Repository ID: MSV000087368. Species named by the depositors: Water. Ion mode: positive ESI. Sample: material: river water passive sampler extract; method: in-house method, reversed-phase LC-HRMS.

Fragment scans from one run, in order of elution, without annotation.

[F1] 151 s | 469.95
#Product m/z|Height %
361.0197|100.0
362.0234|8.4
376.9921|20.9
390.9666|9.0
390.9722|11.9
396.9912|15.3
403.0083|3.6
418.9771|12.6
420.9709|3.6
420.9767|4.3
422.9897|5.2
429.0080|14.0
429.0167|6.8
442.9786|3.7
442.9846|3.8
445.9947|3.3
452.9415|6.6
458.9579|12.1

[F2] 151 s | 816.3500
#Product m/z|Height %
80.9463|13.8
82.9427|4.7
90.9749|5.6
361.0171|7.4
699.0109|2.7
699.0518|100.0
700.0543|14.4
701.0539|3.3
701.0650|2.3
715.0250|2.7
715.0325|2.5
735.0179|4.4
757.0082|5.2
757.0237|3.5
767.0339|3.9
767.0456|3.1
770.9777|2.2
770.9933|2.8

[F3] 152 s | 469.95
#Product m/z|Height %
361.0195|100.0
362.0232|8.0
376.9919|21.4
390.9748|11.7
396.9882|12.0
403.0081|3.9
418.9769|12.0
418.9827|11.0
420.9765|3.9
422.9837|4.5
422.9894|4.8
429.0049|14.3
429.0165|5.7
445.9974|4.1
452.9383|6.9
452.9442|7.6
458.9577|9.8
458.9637|9.9

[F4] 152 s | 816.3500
#Product m/z|Height %
80.9475|10.4
82.9427|2.9
90.9749|4.2
361.0195|7.8
699.0106|3.7
699.0477|100.0
700.0540|17.6
701.0535|3.3
715.0246|2.9
735.0213|5.0
757.0156|4.3
770.9890|3.9

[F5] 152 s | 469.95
#Product m/z|Height %
361.0195|100.0
362.0232|7.8
376.9947|22.0
390.9748|11.0
396.9910|13.1
403.0081|3.2
418.9769|14.3
420.9736|4.1
420.9793|4.5
422.9866|4.4
422.9923|4.9
422.9981|3.4
429.0049|10.5
436.9652|3.1
445.9974|4.8
452.9353|4.4
452.9413|6.6
458.9607|9.3

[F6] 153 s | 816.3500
#Product m/z|Height %
80.9462|10.1
82.9440|3.1
90.9762|2.6
361.0222|6.7
699.0179|4.3
699.0514|100.0
700.0502|15.8
701.0497|2.7
701.0572|3.1
715.0284|3.2
735.0175|4.5
757.0078|5.0
757.0156|4.6
767.0335|2.0
770.9772|2.4
770.9929|3.0

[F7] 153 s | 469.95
#Product m/z|Height %
361.0197|100.0
362.0207|7.2
362.0260|7.3
376.9921|23.1
381.0125|2.3
390.9749|9.5
396.9884|14.8
403.0054|2.6
418.9799|12.2
420.9680|3.5
420.9738|3.8
422.9867|4.4
429.0079|10.8
442.9786|2.6
445.9857|3.0
445.9976|4.5
452.9444|5.3
458.9609|7.5

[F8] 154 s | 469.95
#Product m/z|Height %
361.0197|100.0
362.0260|7.5
376.9921|23.4
377.9959|2.2
390.9721|10.0
396.9884|10.6
403.0082|2.5
418.9742|14.1
420.9767|4.0
422.9896|3.5
429.0050|6.7
436.9566|2.2
442.9875|2.6
445.9976|6.6
452.9414|6.1
458.9549|6.7

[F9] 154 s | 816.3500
#Product m/z|Height %
80.9463|10.1
82.9440|2.2
90.9763|2.4
361.0197|8.3
699.0516|100.0
700.0542|17.7
701.0427|2.2
701.0612|3.5
715.0249|3.4
735.0140|4.5
735.0255|4.2
757.0081|6.5
757.0159|5.4
770.9893|3.5

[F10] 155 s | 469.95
#Product m/z|Height %
361.0197|100.0
362.0180|7.3
362.0233|8.3
376.9948|25.2
390.9721|11.7
396.9855|12.2
396.9939|10.4
403.0054|3.4
418.9799|15.6
420.9738|4.5
422.9925|5.5
429.0021|6.7
429.0079|8.7
445.9917|6.6
446.0005|5.5
452.9414|6.7
458.9549|7.0
458.9609|8.8

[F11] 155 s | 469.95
#Product m/z|Height %
361.0170|100.0
362.0207|9.1
375.0075|2.7
376.9948|22.0
390.9749|10.5
396.9911|10.9
403.0026|2.7
418.9771|15.3
420.9680|3.4
420.9738|4.5
420.9795|4.1
422.9867|3.9
429.0050|4.6
445.9946|7.5
446.0095|2.7
452.9354|4.8
452.9444|5.5
458.9579|6.0

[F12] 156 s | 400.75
#Product m/z|Height %
268.9991|2.3
281.0092|2.0
355.0031|22.5
356.0063|2.1
361.0197|100.0
362.0153|6.5
362.0233|7.0
368.9936|5.7
373.0119|2.3
375.0048|10.4
376.9920|4.0
376.9975|3.4
381.0207|3.8
390.9721|2.9
390.9776|3.0
396.9911|3.5

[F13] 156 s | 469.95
#Product m/z|Height %
361.0197|100.0
362.0207|7.5
375.0048|3.1
376.9920|22.9
390.9610|4.2
390.9721|10.6
396.9911|10.3
403.0054|2.8
418.9770|14.8
420.9737|4.5
422.9867|4.4
422.9953|3.7
429.0021|3.7
445.9946|7.5
446.0005|6.6
452.9384|4.9
452.9444|4.8
458.9578|5.8

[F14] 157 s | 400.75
#Product m/z|Height %
269.0037|3.0
281.0092|2.3
281.0139|2.3
355.0031|27.1
356.0089|2.2
361.0197|100.0
362.0207|8.1
368.9909|6.4
373.0146|2.2
375.0102|11.6
376.9920|4.6
376.9975|3.8
381.0179|2.7
381.0234|2.4
390.9749|3.4
396.9883|4.2

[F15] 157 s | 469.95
#Product m/z|Height %
361.0197|100.0
362.0207|8.6
375.0075|2.7
376.9948|19.1
377.9904|2.7
390.9749|8.0
396.9883|8.9
396.9939|6.3
403.0082|2.5
418.9770|13.3
420.9708|3.7
420.9766|3.4
422.9867|3.5
422.9925|4.3
445.9946|8.8
452.9414|4.2
458.9548|3.9
458.9608|4.7

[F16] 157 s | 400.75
#Product m/z|Height %
269.0015|3.2
281.0092|2.5
355.0031|29.8
356.0063|2.7
361.0197|100.0
362.0047|3.0
362.0180|6.7
368.9883|6.5
368.9937|6.1
373.0147|2.3
375.0075|12.0
376.9921|4.9
376.9975|4.2
381.0179|3.1
381.0234|2.8
390.9721|4.2
396.9883|4.1
396.9940|3.8

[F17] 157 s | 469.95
#Product m/z|Height %
361.0197|100.0
362.0180|6.4
362.0234|7.6
362.0314|4.8
375.0048|2.9
375.0103|3.4
376.9921|20.8
390.9721|9.8
396.9883|8.9
418.9742|12.3
418.9799|12.1
420.9709|3.4
422.9867|3.8
445.9976|9.5
452.9444|4.2
458.9549|4.4
458.9609|4.1
458.9669|3.3

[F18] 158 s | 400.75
#Product m/z|Height %
268.9991|4.4
269.0038|4.1
281.0116|2.6
355.0031|44.0
356.0063|3.7
361.0197|100.0
362.0207|7.7
362.0287|6.1
368.9910|9.5
373.0120|3.0
375.0103|13.1
376.9921|6.0
376.9975|6.7
381.0125|3.0
381.0179|3.7
381.0234|3.6
390.9721|4.1
396.9883|5.7

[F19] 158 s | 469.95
#Product m/z|Height %
361.0197|100.0
362.0234|6.9
374.9994|2.8
375.0075|3.5
376.9921|17.8
390.9749|7.8
396.9828|5.5
396.9911|8.0
418.9771|11.5
420.9767|3.2
422.9867|3.6
422.9925|3.9
445.9947|7.9
452.9384|3.8
452.9444|4.1
458.9519|2.6
458.9579|3.8
458.9639|3.3

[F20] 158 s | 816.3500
#Product m/z|Height %
80.9463|3.1
361.0197|10.0
691.0570|2.4
699.0554|100.0
700.0542|22.9
701.0575|5.5
713.0367|2.3
713.0442|2.2
715.0249|8.1
719.0436|2.2
735.0178|4.3
735.0254|3.8
757.0120|8.4
759.0103|2.3
770.9932|2.1

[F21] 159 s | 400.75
#Product m/z|Height %
269.0037|4.6
355.0031|40.7
356.0036|3.4
361.0196|100.0
362.0019|3.7
362.0073|4.3
362.0153|7.0
362.0206|7.6
362.0260|5.0
368.9909|8.6
373.0119|3.1
375.0075|13.9
376.9920|7.3
381.0179|3.0
381.0261|2.9
390.9665|2.8
390.9748|3.5
396.9911|4.6

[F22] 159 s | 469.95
#Product m/z|Height %
353.0246|3.1
355.0004|3.0
361.0196|100.0
362.0233|7.7
374.9993|4.2
375.0048|4.2
376.9920|20.1
390.9720|9.7
396.9883|7.3
396.9939|6.6
418.9799|13.0
420.9679|3.1
420.9766|3.6
422.9866|5.8
445.9946|10.7
452.9443|3.7
452.9503|2.7
458.9608|4.6

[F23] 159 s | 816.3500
#Product m/z|Height %
80.9462|2.5
361.0196|10.4
691.0569|2.6
699.0107|3.4
699.0552|100.0
700.0578|27.1
701.0574|5.9
713.0403|3.0
715.0210|9.8
719.0435|2.6
735.0176|4.8
735.0253|4.0
757.0080|8.0
757.0195|6.0
759.0063|2.0
770.9930|2.0

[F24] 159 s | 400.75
#Product m/z|Height %
268.9991|7.3
281.0092|3.3
311.0110|3.5
355.0031|69.8
356.0036|5.8
361.0196|100.0
362.0073|5.9
362.0153|7.1
362.0206|8.1
362.0260|6.3
368.9882|11.4
373.0119|4.7
375.0075|20.0
376.9893|6.8
376.9974|6.6
390.9720|3.9
396.9855|4.8
396.9939|4.4

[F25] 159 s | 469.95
#Product m/z|Height %
353.0246|4.2
353.0298|4.2
361.0196|100.0
362.0206|8.4
375.0048|6.6
376.9947|23.2
390.9748|10.2
396.9855|8.1
418.9770|12.9
420.9737|3.5
420.9794|3.9
422.9809|3.9
422.9866|5.0
422.9924|4.5
445.9946|11.4
452.9413|4.3
458.9578|4.4
466.9565|4.1

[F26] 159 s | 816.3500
#Product m/z|Height %
361.0169|9.7
691.0569|3.3
699.0515|100.0
699.0663|58.0
700.0541|25.4
701.0574|6.1
713.0365|3.8
715.0248|11.1
719.0359|2.3
719.0472|2.5
735.0214|4.7
756.9886|2.0
757.0080|5.9
770.9930|2.1

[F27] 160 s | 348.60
#Product m/z|Height %
149.9816|21.3
163.0532|19.8
181.0606|21.8
181.0644|22.4
203.9736|24.0
204.0218|17.8
207.0408|39.5
225.0535|44.2
251.0341|18.8
269.0429|49.6
281.0305|18.4
287.0520|36.0
287.0591|31.7
291.0236|23.3
291.0284|19.9
331.0438|32.6
337.0609|100.0
339.0355|36.3

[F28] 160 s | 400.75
#Product m/z|Height %
269.0038|8.0
281.0116|4.7
355.0031|76.0
356.0064|5.7
361.0197|100.0
361.9967|5.4
362.0074|6.8
362.0181|8.8
368.9883|13.0
373.0066|5.2
373.0120|5.5
375.0076|24.0
376.9948|9.7
381.0180|5.2
381.0235|4.5
390.9694|4.6
390.9749|4.7
396.9912|5.3

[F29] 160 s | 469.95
#Product m/z|Height %
353.0247|5.4
361.0197|100.0
362.0100|4.5
362.0181|7.0
362.0287|6.2
374.9967|4.6
375.0049|8.7
375.0103|7.4
376.9921|21.4
390.9749|11.9
396.9884|9.4
396.9940|8.4
418.9771|12.0
422.9897|5.6
445.9858|4.5
445.9917|9.3
446.0066|4.7
452.9415|5.3

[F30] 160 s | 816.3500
#Product m/z|Height %
315.0772|2.3
361.0197|10.3
669.0765|2.4
685.0435|2.1
691.0571|4.7
699.0518|100.0
699.0591|91.5
700.0543|24.5
701.0538|5.8
713.0367|4.4
715.0250|11.7
719.0399|2.3
719.0474|2.4
735.0179|4.1
735.0255|4.3
757.0082|7.0
759.0065|2.2

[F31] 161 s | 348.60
#Product m/z|Height %
149.9833|15.7
163.0532|19.9
181.0625|21.2
203.9716|19.2
207.0428|40.8
225.0514|37.6
225.0556|30.6
251.0319|15.4
269.0406|40.9
269.0452|40.4
281.0305|18.0
287.0544|36.5
291.0236|20.4
331.0438|26.7
331.0489|25.2
337.0609|100.0
339.0355|33.4
339.0406|29.9

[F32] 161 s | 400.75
#Product m/z|Height %
268.9992|10.3
355.0031|100.0
356.0037|8.3
361.0197|93.5
361.9940|6.7
361.9994|8.0
362.0047|7.6
362.0127|8.0
362.0181|7.6
362.0234|5.2
368.9910|17.1
373.0120|7.2
375.0076|27.0
376.9921|11.6
381.0153|5.4
381.0235|5.0
396.9884|6.1
396.9940|4.9

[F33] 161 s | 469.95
#Product m/z|Height %
353.0247|10.0
355.0031|5.6
361.0171|100.0
362.0074|6.1
362.0234|7.9
368.9910|7.7
375.0049|12.6
376.9894|18.8
376.9948|22.1
390.9694|14.7
396.9912|10.9
418.9771|12.4
418.9829|11.1
422.9897|7.9
445.9947|12.0
452.9385|5.8
458.9609|5.7
466.9567|7.7

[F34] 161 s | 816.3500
#Product m/z|Height %
315.0772|2.5
361.0171|9.9
669.0765|3.4
685.0472|2.2
691.0534|5.8
699.0518|100.0
700.0543|25.9
701.0538|6.2
701.0613|4.2
713.0367|4.7
715.0212|12.4
715.0287|12.9
719.0437|2.6
719.0512|2.5
727.0240|2.0
735.0217|4.9
757.0043|5.3

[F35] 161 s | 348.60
#Product m/z|Height %
132.0006|15.2
149.9833|16.0
163.0514|20.1
181.0607|19.0
181.0644|18.5
203.9716|17.9
204.0238|18.4
207.0408|40.8
225.0536|38.3
251.0319|15.1
269.0430|47.6
281.0305|19.2
287.0520|35.2
291.0236|19.3
291.0284|16.0
331.0439|29.7
337.0583|100.0
339.0355|31.3

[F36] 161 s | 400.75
#Product m/z|Height %
269.0015|12.2
281.0093|5.2
311.0111|4.9
311.0160|4.2
355.0032|100.0
356.0038|7.8
356.0091|8.0
361.0171|59.9
361.9994|9.4
362.0074|8.3
362.0128|5.0
368.9911|15.5
373.0094|7.0
375.0076|25.4
376.9922|12.7
381.0208|4.8
390.9722|4.2
396.9857|6.0

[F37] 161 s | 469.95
#Product m/z|Height %
353.0247|19.0
353.0327|12.7
355.0032|11.1
361.0198|100.0
362.0208|11.6
368.9884|10.9
375.0049|19.3
376.9922|16.6
376.9976|17.3
390.9695|21.2
390.9750|20.0
396.9800|10.0
396.9884|14.6
418.9772|9.7
418.9829|8.5
422.9868|13.0
445.9948|10.4
466.9537|13.7

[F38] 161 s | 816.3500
#Product m/z|Height %
315.0772|2.5
361.0198|10.0
669.0729|3.8
685.0399|2.2
691.0572|6.5
699.0147|4.5
699.0518|100.0
700.0544|22.5
701.0540|5.7
713.0331|5.0
713.0406|5.4
715.0251|12.9
716.0315|2.2
719.0400|2.4
735.0179|4.5
735.0256|4.4
757.0045|3.1
757.0121|2.9

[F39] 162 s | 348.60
#Product m/z|Height %
132.0006|13.3
149.9816|12.3
163.0514|16.3
181.0626|18.5
203.9716|12.1
204.0218|14.2
207.0428|33.3
225.0515|34.2
251.0319|14.5
269.0453|35.2
279.0523|11.6
279.0570|11.2
281.0305|13.9
287.0544|32.9
291.0236|15.1
331.0464|27.4
337.0583|100.0
339.0381|30.2

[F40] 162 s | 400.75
#Product m/z|Height %
269.0015|11.4
311.0135|4.7
355.0005|100.0
356.0011|6.9
356.0064|7.9
361.0171|35.2
361.9994|8.6
362.0074|6.3
368.9884|13.9
373.0094|6.9
375.0076|17.4
375.0131|15.2
376.9922|8.6
376.9976|7.9
390.9722|4.1
390.9778|3.3
396.9857|4.3
396.9940|3.3

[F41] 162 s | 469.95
#Product m/z|Height %
353.0274|26.4
355.0005|15.2
355.0058|14.7
361.0171|100.0
368.9884|17.6
368.9938|16.9
375.0076|29.2
375.0158|17.9
376.9867|17.8
376.9949|15.7
390.9695|29.0
390.9778|23.8
396.9828|17.7
396.9912|18.4
422.9839|14.9
422.9926|16.0
466.9537|23.5
466.9658|14.7

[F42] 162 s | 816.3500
#Product m/z|Height %
315.0772|4.0
361.0171|10.4
647.0905|2.3
669.0693|4.6
669.0766|4.7
685.0436|3.0
691.0572|7.9
699.0481|100.0
700.0507|20.2
701.0577|4.2
707.0252|2.1
713.0368|6.6
715.0213|12.6
735.0179|4.2
735.0294|2.7
757.0121|2.0

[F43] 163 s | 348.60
#Product m/z|Height %
132.0007|11.9
163.0534|13.6
181.0608|17.1
203.9718|12.2
204.0219|14.3
207.0430|33.2
225.0538|35.9
251.0299|13.9
269.0432|37.5
279.0549|13.0
281.0307|15.7
281.0354|14.3
287.0523|29.7
291.0215|12.8
291.0263|13.5
331.0441|29.0
337.0612|100.0
339.0384|32.7

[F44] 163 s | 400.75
#Product m/z|Height %
268.9994|10.1
281.0119|3.2
311.0113|4.7
355.0035|100.0
356.0094|8.2
361.0174|23.0
361.9917|7.8
361.9997|9.6
362.0131|3.3
368.9914|14.1
373.0097|7.3
373.0151|7.1
375.0107|14.9
375.0188|7.8
376.9897|6.4
376.9952|5.8
396.9832|3.4
396.9916|3.8

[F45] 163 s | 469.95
#Product m/z|Height %
142.9348|18.4
317.0543|19.8
317.0593|20.4
353.0276|51.6
355.0009|29.1
361.0174|100.0
368.9860|19.2
368.9914|27.0
375.0025|48.0
375.0107|43.7
375.0161|28.9
390.9698|40.5
390.9753|35.3
390.9809|19.3
396.9860|21.7
396.9944|21.7
422.9843|18.2
466.9601|33.9

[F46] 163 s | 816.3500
#Product m/z|Height %
315.0775|5.1
361.0201|8.7
647.0875|3.1
647.0946|3.5
669.0735|7.2
685.0405|3.8
685.0479|3.7
691.0577|9.9
699.0227|5.9
699.0486|100.0
700.0549|17.4
701.0508|3.7
701.0582|3.9
707.0258|2.7
713.0411|7.6
715.0219|12.2
735.0148|3.0
735.0262|2.9

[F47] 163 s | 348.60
#Product m/z|Height %
132.0007|11.2
163.0534|17.7
181.0627|17.4
203.9738|12.5
204.0240|14.5
207.0430|37.6
225.0538|31.4
251.0343|15.5
269.0432|35.4
279.0573|11.7
281.0331|15.9
287.0570|31.2
291.0239|12.5
291.0311|10.9
331.0441|29.3
331.0492|31.2
337.0612|100.0
339.0358|29.0

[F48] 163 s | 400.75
#Product m/z|Height %
269.0017|9.4
281.0095|2.4
311.0138|4.3
355.0035|100.0
356.0094|7.9
357.0352|2.8
361.0174|12.5
361.9970|10.0
368.9914|12.6
373.0124|7.6
373.0259|2.8
375.0079|12.0
375.0270|3.1
376.9897|2.5
376.9952|2.5
393.0517|2.4
396.9860|2.4
396.9916|2.9

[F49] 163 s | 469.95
#Product m/z|Height %
142.9364|19.5
317.0543|31.2
317.0593|33.6
353.0250|82.7
355.0035|40.0
361.0174|100.0
368.9887|29.5
368.9941|30.5
374.9971|38.4
375.0079|58.2
375.0215|19.1
387.9692|19.1
390.9753|53.1
396.9860|23.4
396.9916|26.7
422.9872|20.1
422.9930|21.1
466.9601|43.2

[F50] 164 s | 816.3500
#Product m/z|Height %
315.0800|6.9
361.0174|9.1
647.0875|5.3
647.0982|6.5
661.0794|3.2
669.0771|10.9
683.0614|3.3
685.0442|6.4
691.0541|13.8
699.0486|100.0
700.0549|12.8
701.0545|2.9
707.0146|2.7
707.0258|3.6
707.0333|3.4
713.0374|8.6
715.0219|6.4
715.0294|6.2

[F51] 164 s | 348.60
#Product m/z|Height %
163.0515|16.8
181.0626|19.1
203.9717|15.9
204.0198|12.6
204.0238|15.4
207.0428|42.5
225.0536|39.6
251.0319|17.5
269.0430|41.4
279.0524|12.6
281.0305|17.9
287.0544|36.3
289.0201|11.5
291.0213|12.3
291.0285|11.9
331.0464|38.1
337.0609|100.0
339.0407|35.0

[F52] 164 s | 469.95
#Product m/z|Height %
142.9347|23.0
160.0590|22.3
317.0540|38.7
353.0274|85.6
355.0006|33.5
355.0059|33.9
361.0198|100.0
368.9884|34.8
368.9938|34.8
374.9995|47.2
375.0077|74.7
390.9639|25.8
390.9695|33.9
390.9750|39.5
396.9829|20.1
396.9885|24.1
466.9537|48.3
466.9628|43.9

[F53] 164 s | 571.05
#Product m/z|Height %
315.0748|9.1
331.0413|4.5
353.0168|6.7
353.0248|11.9
361.0198|100.0
362.0128|5.1
362.0235|8.6
515.0358|5.2
515.0421|5.6
519.0324|7.8
520.0212|10.4
520.0340|6.5
526.0187|4.8
527.0173|16.4
527.5170|6.0
530.0286|10.0
530.0351|12.5
534.0116|5.7

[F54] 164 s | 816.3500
#Product m/z|Height %
315.0798|13.0
361.0198|11.9
647.0977|13.4
661.0826|6.1
669.0731|19.9
683.0536|5.0
683.0609|5.3
683.0682|5.1
685.0363|11.3
685.0437|13.0
691.0573|22.9
692.0504|4.2
699.0482|100.0
700.0507|15.9
707.0215|6.3
713.0406|10.6
715.0251|6.7
715.0327|5.5

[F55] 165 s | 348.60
#Product m/z|Height %
163.0533|22.2
181.0626|25.0
203.9717|17.5
204.0218|17.6
207.0428|48.6
225.0536|45.0
251.0342|20.5
253.0334|13.7
253.0378|13.7
269.0430|52.0
281.0305|25.2
287.0521|51.1
289.0201|16.2
291.0213|17.8
331.0464|49.0
337.0609|100.0
339.0330|36.5
339.0381|47.8

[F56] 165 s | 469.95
#Product m/z|Height %
142.9347|18.5
315.0648|18.9
315.0698|19.6
317.0515|44.6
317.0565|48.3
331.0439|18.4
353.0248|80.0
353.0301|72.3
355.0032|39.3
361.0198|100.0
361.0331|21.0
361.9968|18.7
368.9911|42.5
375.0049|83.7
390.9750|37.7
422.9869|23.2
466.9568|66.0
466.9628|55.4

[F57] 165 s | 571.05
#Product m/z|Height %
315.0723|7.5
315.0773|8.0
353.0248|11.6
353.0327|7.9
361.0198|100.0
362.0208|7.8
515.0326|9.1
515.0421|6.7
519.0292|12.9
519.0356|11.4
520.0212|15.3
527.0109|21.2
527.0173|22.7
527.5170|8.1
530.0319|10.3
530.0416|7.9
531.0117|7.6
534.0116|7.4

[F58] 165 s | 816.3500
#Product m/z|Height %
315.0773|14.9
315.0823|13.9
361.0172|12.7
647.0942|26.3
661.0862|9.3
669.0731|26.8
683.0573|7.4
683.0719|6.1
685.0400|19.3
691.0573|27.1
699.0482|100.0
700.0507|15.3
700.0619|12.2
707.0141|7.1
707.0253|8.5
713.0331|12.1
713.0406|11.5
715.0289|6.1

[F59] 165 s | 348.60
#Product m/z|Height %
163.0533|27.8
181.0626|24.9
181.0664|23.8
203.9717|20.5
207.0428|51.3
225.0536|60.5
251.0320|23.6
253.0334|17.0
253.0378|15.9
269.0430|53.1
281.0329|29.4
287.0545|55.5
289.0201|17.4
291.0189|17.4
291.0237|21.1
331.0464|55.3
337.0583|100.0
339.0381|53.2

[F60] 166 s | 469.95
#Product m/z|Height %
142.9364|21.6
160.0573|21.8
160.0608|22.3
315.0698|23.9
317.0565|66.8
353.0274|100.0
355.0006|39.5
355.0059|38.5
361.0198|74.1
361.9995|21.0
368.9884|34.6
368.9938|33.5
374.9941|21.4
375.0023|53.3
375.0104|67.8
390.9751|37.7
390.9834|20.4
466.9568|58.8
